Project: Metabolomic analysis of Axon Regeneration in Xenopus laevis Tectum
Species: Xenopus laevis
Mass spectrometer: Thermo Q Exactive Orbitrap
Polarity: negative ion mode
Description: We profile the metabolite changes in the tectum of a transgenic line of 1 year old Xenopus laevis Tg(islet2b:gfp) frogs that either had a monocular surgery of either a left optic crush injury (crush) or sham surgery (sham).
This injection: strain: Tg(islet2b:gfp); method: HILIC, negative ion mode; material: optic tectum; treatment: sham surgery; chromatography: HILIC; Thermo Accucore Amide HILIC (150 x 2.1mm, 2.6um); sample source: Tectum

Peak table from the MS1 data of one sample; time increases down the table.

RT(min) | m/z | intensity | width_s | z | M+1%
0.08 | 142.9281 | 2.3e4 | 4 | - | -
0.08 | 176.9126 | 2.1e4 | 6 | - | -
0.08 | 318.0189 | 1.4e4 | 4 | - | -
0.08 | 307.9902 | 1.4e4 | 4 | - | -
0.08 | 146.9209 | 1.3e4 | 5 | - | -
0.08 | 161.9177 | 1.2e4 | 4 | - | -
0.08 | 145.9304 | 1.0e4 | 4 | - | -
0.08 | 187.9413 | 9.5e3 | 4 | - | -
0.08 | 173.8952 | 8.6e3 | 4 | - | -
0.08 | 180.8918 | 8.0e3 | 4 | - | -
0.08 | 118.9258 | 6.6e3 | 5 | - | -
0.08 | 172.0919 | 6.5e3 | 16 | - | -
0.08 | 297.7334 | 6.3e3 | 4 | - | -
0.08 | 170.8629 | 6.0e3 | 4 | - | -
0.08 | 215.1380 | 5.4e3 | 7 | - | -
0.08 | 504.7112 | 4.4e3 | 9 | - | -
0.08 | 117.9180 | 4.3e3 | 4 | - | -
0.08 | 100.9322 | 4.1e3 | 4 | - | -
0.08 | 171.8703 | 4.0e3 | 18 | - | -
0.08 | 101.9402 | 3.5e3 | 4 | - | -
0.08 | 132.9147 | 3.1e3 | 6 | - | -
0.10 | 84.9499 | 8.0e3 | 16 | - | -
0.10 | 506.7080 | 4.4e3 | 7 | - | -
0.10 | 131.0350 | 2.2e3 | 7 | - | -
0.10 | 270.0580 | 1.8e3 | 12 | - | -
0.12 | 409.6564 | 2.4e3 | 15 | - | -
0.12 | 508.7050 | 2.2e3 | 8 | - | -
0.12 | 230.9860 | 1.5e3 | 8 | - | -
0.13 | 190.9279 | 4.0e4 | 10 | - | -
0.13 | 68.9944 | 3.0e4 | 4 | - | -
0.13 | 180.8990 | 2.5e4 | 10 | - | -
0.13 | 146.9378 | 9.9e3 | 7 | - | -
0.13 | 172.0833 | 8.7e3 | 9 | - | -
0.13 | 221.9027 | 5.2e3 | 17 | - | -
0.13 | 183.8339 | 4.1e3 | 7 | - | -
0.13 | 195.8033 | 2.9e3 | 12 | - | -
0.13 | 257.0529 | 2.8e3 | 10 | - | -
0.13 | 174.0877 | 2.5e3 | 7 | - | -
0.13 | 117.0195 | 2.2e3 | 13 | - | -
0.13 | 400.9097 | 2.2e3 | 10 | - | -
0.13 | 172.9406 | 1.9e3 | 19 | - | -
0.17 | 195.8053 | 8.9e3 | 13 | - | -
0.19 | 137.0082 | 2.3e4 | 7 | - | -
0.19 | 186.1031 | 2.1e4 | 7 | - | -
0.19 | 189.8575 | 9.4e3 | 7 | - | -
0.19 | 163.8462 | 9.1e3 | 9 | - | -
0.19 | 197.8130 | 6.7e3 | 23 | - | -
0.19 | 273.8274 | 3.9e3 | 15 | - | -
0.19 | 306.9669 | 1.6e3 | 8 | - | -
0.19 | 107.9551 | 1.5e3 | 15 | - | -
0.20 | 337.0813 | 3.3e3 | 12 | - | -
0.22 | 177.8648 | 1.0e4 | 6 | - | -
0.22 | 223.7984 | 7.8e3 | 8 | - | -
0.22 | 221.8003 | 6.5e3 | 9 | - | -
0.22 | 187.8937 | 3.0e3 | 8 | - | -
0.24 | 142.8957 | 1.2e4 | 12 | - | -
0.24 | 179.8617 | 5.0e3 | 6 | - | -
0.26 | 128.9585 | 2.4e4 | 4 | - | -
0.26 | 82.9529 | 2.2e4 | 9 | - | -
0.26 | 102.9557 | 9.5e3 | 5 | - | -
0.26 | 307.9608 | 7.3e3 | 7 | - | -
0.26 | 92.9268 | 5.6e3 | 4 | - | -
0.26 | 170.9435 | 4.9e3 | 5 | - | -
0.26 | 211.8305 | 4.8e3 | 18 | - | -
0.26 | 384.1609 | 3.1e3 | 15 | - | -
0.26 | 94.9238 | 2.9e3 | 5 | - | -
0.26 | 408.1793 | 2.2e3 | 9 | - | -
0.27 | 256.0496 | 3.4e4 | 4 | - | -
0.27 | 180.9724 | 3.3e4 | 4 | - | -
0.27 | 214.1346 | 3.2e4 | 4 | - | -
0.27 | 443.6786 | 3.0e4 | 4 | - | -
0.27 | 180.8990 | 2.8e4 | 4 | - | -
0.27 | 138.8592 | 2.6e4 | 10 | - | -
0.27 | 219.0966 | 2.5e4 | 4 | - | -
0.27 | 135.9700 | 2.5e4 | 4 | - | -
0.27 | 437.6877 | 2.5e4 | 3 | - | -
0.27 | 170.8701 | 2.4e4 | 15 | - | -
0.27 | 187.8605 | 2.1e4 | 9 | - | -
0.27 | 105.9593 | 2.0e4 | 5 | - | -
0.27 | 153.8677 | 1.9e4 | 4 | - | -
0.27 | 157.8717 | 1.8e4 | 12 | - | -
0.27 | 248.9606 | 1.8e4 | 5 | - | -
0.27 | 172.8672 | 1.8e4 | 4 | - | -
0.27 | 158.8459 | 1.6e4 | 5 | - | -
0.27 | 220.8140 | 1.5e4 | 15 | - | -
0.27 | 189.8576 | 1.4e4 | 4 | - | -
0.27 | 189.9206 | 1.4e4 | 6 | - | -
0.27 | 469.7129 | 1.3e4 | 4 | - | -
0.27 | 250.1117 | 1.3e4 | 4 | - | -
0.27 | 155.8648 | 1.3e4 | 4 | - | -
0.27 | 117.9276 | 1.2e4 | 4 | - | -
0.27 | 445.6757 | 1.2e4 | 4 | - | -
0.27 | 189.9310 | 1.1e4 | 3 | - | -
0.27 | 181.8368 | 1.1e4 | 4 | - | -
0.27 | 157.8703 | 1.1e4 | 10 | - | -
0.27 | 179.8397 | 1.1e4 | 6 | - | -
0.27 | 161.8415 | 1.0e4 | 5 | - | -
0.27 | 203.8440 | 9.9e3 | 6 | - | -
0.27 | 305.9634 | 9.5e3 | 10 | - | -
0.27 | 129.9748 | 9.5e3 | 5 | - | -
